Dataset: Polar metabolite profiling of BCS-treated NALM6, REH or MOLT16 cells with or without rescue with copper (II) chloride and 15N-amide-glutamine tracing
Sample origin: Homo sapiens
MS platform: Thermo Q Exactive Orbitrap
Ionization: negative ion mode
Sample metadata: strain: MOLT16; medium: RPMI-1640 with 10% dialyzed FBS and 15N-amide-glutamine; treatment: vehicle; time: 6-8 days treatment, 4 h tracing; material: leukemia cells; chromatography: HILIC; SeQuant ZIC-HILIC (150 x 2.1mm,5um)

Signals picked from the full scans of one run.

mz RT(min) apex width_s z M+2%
154.986 4.23 1.2e7 87 - -
257.876 4.23 7.3e6 7 - -
261.975 4.23 4.6e6 29 - -
306.967 4.23 4.1e6 13 - -
153.990 4.23 2.6e6 12 - -
258.093 4.26 1.0e7 10 - -
395.177 4.26 5.0e6 10 - -
261.990 4.26 2.9e6 7 - -
154.998 4.28 2.5e6 7 - -
107.993 4.30 1.0e7 131 - -
87.997 4.30 3.3e6 12 - -
812.921 4.30 2.6e6 10 - -
395.008 4.30 2.5e6 23 - -
258.089 4.33 8.7e6 12 - -
257.870 4.33 8.3e6 5 - -
164.990 4.33 4.9e6 170 - -
394.752 4.33 3.8e6 4 - -
321.985 4.33 2.8e6 6 - -
168.047 4.33 2.7e6 23 - -
189.980 4.33 2.7e6 64 - -
140.992 4.33 2.7e6 17 - -
123.996 4.35 5.7e6 104 - -
111.996 4.35 4.7e6 110 - -
257.960 4.35 3.9e6 4 - -
258.012 4.35 2.5e6 29 - -
135.988 4.38 1.1e7 127 - -
395.170 4.38 4.3e6 9 - -
258.004 4.40 5.4e6 33 - -
382.966 4.40 4.6e6 13 - -
218.991 4.40 2.5e6 10 - -
173.008 4.40 2.4e6 27 - -
94.981 4.40 2.4e6 9 - -
258.095 4.42 8.5e6 6 - -
138.993 4.42 3.9e6 39 - -
183.972 4.42 2.7e6 12 - -
229.999 4.42 2.4e6 10 - -
140.983 4.45 2.3e7 25 - -
257.956 4.45 3.3e6 8 - -
394.924 4.45 2.6e6 17 - -
153.990 4.45 2.5e6 10 - -
